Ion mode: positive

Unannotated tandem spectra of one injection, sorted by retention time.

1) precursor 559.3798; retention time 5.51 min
109.0994,2% / 125.0991,3% / 207.0541,2% / 227.1277,3% / 243.1214,2% / 245.1413,2% / 271.1142,2% / 319.2261,2% / 321.1579,2% / 401.2188,2% / 523.3223,2% / 556.3577,4% / 557.3616,20% / 559.3804,100%

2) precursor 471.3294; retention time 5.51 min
127.1160,10% / 136.1115,13% / 177.1618,12% / 201.1257,8% / 211.1008,15% / 249.1804,10% / 295.2249,10% / 319.2259,14% / 369.1441,10% / 405.1783,8% / 468.2723,8% / 469.2610,11% / 469.3113,45% / 471.3319,100%

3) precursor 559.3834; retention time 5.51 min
131.0478,2% / 133.0847,2% / 157.0799,3% / 215.1278,2% / 291.1897,2% / 345.2043,2% / 385.1721,2% / 543.3369,2% / 556.3276,3% / 556.3587,4% / 557.2619,2% / 557.3624,19% / 557.8490,2% / 559.3806,100%

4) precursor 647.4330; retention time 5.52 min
127.1133,4% / 151.1078,7% / 167.1016,5% / 215.1275,11% / 221.1169,5% / 259.1657,4% / 349.2061,4% / 441.2767,4% / 644.0038,6% / 644.4050,7% / 644.8529,5% / 645.4179,35% / 645.8703,5% / 647.4333,100%

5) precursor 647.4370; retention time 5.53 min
147.1234,5% / 215.1252,8% / 249.0424,6% / 259.1691,21% / 437.2607,6% / 499.2918,8% / 629.6648,7% / 641.8680,8% / 643.4079,8% / 644.4012,16% / 645.0204,6% / 645.3726,15% / 645.4112,19% / 647.4373,100%

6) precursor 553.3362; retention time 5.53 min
89.0560,8% / 185.1024,6% / 233.0739,7% / 233.1821,5% / 325.2776,10% / 333.1242,5% / 363.2115,8% / 410.1754,6% / 445.2655,6% / 473.1681,9% / 507.2923,6% / 550.3642,9% / 551.3317,16% / 553.3367,100%

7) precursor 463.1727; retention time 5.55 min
131.0518,27% / 194.9725,32% / 291.1973,38% / 381.0832,32% / 383.1559,27% / 417.1414,44% / 422.1357,26% / 435.1485,45% / 437.1489,28% / 440.1662,100% / 442.1690,30% / 458.1741,66% / 459.1796,57% / 460.2262,27%

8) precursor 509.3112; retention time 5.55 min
107.0853,6% / 125.0961,11% / 133.0831,11% / 143.1039,7% / 215.0737,5% / 245.1396,7% / 271.1747,6% / 401.1536,7% / 461.1889,6% / 473.3537,6% / 486.5608,6% / 507.2961,10% / 507.3239,12% / 509.3098,100%

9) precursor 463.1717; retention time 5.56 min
193.1198,8% / 239.0607,7% / 379.1051,14% / 381.1154,8% / 422.1377,19% / 433.1557,8% / 435.1489,13% / 440.1545,100% / 441.1579,21% / 458.1689,55% / 459.1816,12% / 460.3236,9% / 461.2542,15% / 461.2850,16%

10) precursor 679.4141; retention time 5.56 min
181.1179,8% / 184.0778,26% / 199.1323,11% / 215.1294,9% / 337.2294,13% / 369.2462,8% / 491.3163,9% / 675.8916,7% / 676.3517,7% / 676.3962,14% / 676.8911,8% / 677.3440,13% / 677.4080,17% / 679.4212,100%

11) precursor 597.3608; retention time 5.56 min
89.0587,17% / 133.0872,16% / 134.0843,8% / 289.1798,9% / 293.2074,8% / 307.2633,11% / 337.2413,13% / 445.2520,11% / 539.3510,9% / 594.2938,8% / 594.3282,9% / 594.3680,9% / 595.3314,38% / 597.3604,100%

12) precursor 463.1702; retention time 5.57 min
199.1380,10% / 323.2632,13% / 381.1132,11% / 417.1598,15% / 422.1464,19% / 435.1508,23% / 436.1518,15% / 440.1558,100% / 441.1479,13% / 445.3265,12% / 458.1685,50% / 460.1652,19% / 461.2662,18% / 463.1743,10%

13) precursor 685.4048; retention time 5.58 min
87.0427,75% / 133.0859,48% / 151.1115,57% / 177.1113,43% / 261.1787,50% / 369.2342,62% / 498.2987,43% / 551.2913,49% / 559.3055,41% / 609.8342,44% / 682.4177,100% / 683.3622,56% / 683.4052,78% / 683.8331,47%

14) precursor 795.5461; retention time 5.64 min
133.0883,14% / 199.1354,10% / 215.1254,8% / 369.2260,9% / 711.9224,8% / 729.9250,8% / 791.4202,11% / 791.5123,23% / 791.9564,16% / 792.4362,18% / 792.5215,23% / 793.4341,23% / 793.4891,33% / 795.5490,100%

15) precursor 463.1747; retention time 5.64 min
135.1153,9% / 399.1272,12% / 417.1390,13% / 422.1433,15% / 435.1492,21% / 436.1511,13% / 440.1530,100% / 441.1571,33% / 442.1495,15% / 456.1668,9% / 458.1736,48% / 459.1716,13% / 461.2440,13% / 461.2891,15%

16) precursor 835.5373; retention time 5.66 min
89.0577,13% / 179.0912,12% / 199.1319,20% / 215.1238,10% / 275.1954,12% / 293.2116,12% / 321.2394,11% / 421.2217,11% / 668.4061,11% / 674.3647,15% / 787.4161,10% / 833.5125,34% / 833.9972,15% / 835.5342,100%

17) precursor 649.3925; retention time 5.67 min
89.0612,18% / 95.0863,9% / 133.0865,29% / 307.2655,23% / 321.2410,9% / 345.2183,9% / 490.3867,10% / 629.9088,13% / 646.3834,37% / 646.9094,18% / 647.3776,33% / 647.4134,38% / 647.8785,24% / 649.3914,100%

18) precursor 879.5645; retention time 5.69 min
133.0910,4% / 189.1101,4% / 199.1357,6% / 215.1308,8% / 307.2713,4% / 437.1972,4% / 553.2630,4% / 789.5001,4% / 875.5266,10% / 876.4545,5% / 876.5280,8% / 877.4738,8% / 877.5490,16% / 879.5668,100%

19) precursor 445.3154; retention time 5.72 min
195.1146,8% / 205.0119,9% / 220.9704,9% / 222.9695,15% / 337.1561,8% / 383.1576,12% / 401.1706,31% / 419.1720,13% / 425.3020,11% / 442.1939,11% / 443.2392,10% / 443.2809,8% / 443.3508,15% / 445.3124,100%

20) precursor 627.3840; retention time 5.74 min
89.0589,13% / 177.1062,9% / 215.1374,8% / 307.2609,26% / 308.2693,13% / 316.2861,8% / 457.9902,10% / 607.3857,11% / 624.0339,100% / 624.3729,25% / 624.8780,18% / 625.0317,12% / 625.3708,26% / 627.3785,82%

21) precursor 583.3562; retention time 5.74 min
109.0988,14% / 123.1171,11% / 215.1240,13% / 307.2600,50% / 325.2685,15% / 327.2653,13% / 506.3225,11% / 558.0231,12% / 571.3403,12% / 572.3515,12% / 580.3488,43% / 580.8489,14% / 581.3366,49% / 583.3566,100%

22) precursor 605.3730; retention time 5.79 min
89.0584,14% / 133.0872,10% / 199.1471,6% / 263.2345,6% / 307.2609,16% / 308.2633,8% / 338.2676,7% / 585.3829,11% / 601.9989,6% / 602.3852,21% / 602.8549,16% / 603.3555,35% / 603.8701,6% / 605.3699,100%

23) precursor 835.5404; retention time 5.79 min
133.0868,4% / 199.1329,6% / 307.2637,11% / 454.3040,4% / 737.4987,22% / 738.5064,9% / 831.5114,7% / 832.4393,5% / 832.5109,5% / 832.5903,6% / 832.9799,5% / 833.4254,9% / 833.5240,17% / 835.5411,100%

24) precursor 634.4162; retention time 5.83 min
142.0851,19% / 154.0867,30% / 172.0946,11% / 436.3455,10% / 437.3457,7% / 454.3546,100% / 455.3555,32% / 456.3596,9% / 472.3614,24% / 473.3644,8% / 616.4080,20% / 617.4102,7% / 631.4048,9% / 632.3832,7%

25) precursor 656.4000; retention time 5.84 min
177.1128,12% / 199.1395,10% / 323.2658,11% / 325.2707,10% / 451.3213,13% / 480.3054,11% / 495.2095,12% / 561.3900,29% / 639.4250,10% / 645.3665,16% / 653.3533,21% / 653.3876,26% / 654.3907,20% / 656.3979,100%

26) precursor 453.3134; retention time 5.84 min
133.0853,35% / 154.0874,35% / 156.0761,32% / 210.1183,41% / 224.1629,32% / 241.1029,34% / 253.0956,43% / 277.2128,38% / 349.1505,34% / 403.2817,41% / 435.2697,53% / 451.2934,100% / 451.3334,56% / 451.7607,37%

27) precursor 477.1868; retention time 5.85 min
307.2596,16% / 391.0989,11% / 395.1330,30% / 411.1321,13% / 413.1404,25% / 449.1726,46% / 454.1699,100% / 455.1748,14% / 456.1673,11% / 459.3073,11% / 468.2725,11% / 472.1811,52% / 475.3405,15% / 477.1808,18%

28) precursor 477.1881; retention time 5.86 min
83.0858,16% / 91.0551,20% / 244.0899,19% / 307.2622,23% / 308.2781,17% / 411.1225,23% / 413.1134,19% / 431.1497,18% / 436.1629,23% / 449.1614,40% / 454.1626,59% / 455.1649,17% / 472.1765,100% / 473.1808,17%

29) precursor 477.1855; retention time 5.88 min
122.1028,13% / 396.1352,13% / 431.1512,36% / 432.1663,15% / 436.1672,15% / 438.1527,15% / 449.1616,26% / 450.1686,29% / 454.1730,100% / 455.1757,32% / 472.1823,62% / 474.1785,30% / 475.2361,18% / 475.3044,21%

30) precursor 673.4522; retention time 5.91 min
133.0983,7% / 183.1121,4% / 215.1265,7% / 307.2655,5% / 323.2521,5% / 669.4261,4% / 669.8920,6% / 670.4087,30% / 670.9052,17% / 671.3632,7% / 671.4138,19% / 671.4941,4% / 671.9087,10% / 673.4475,100%
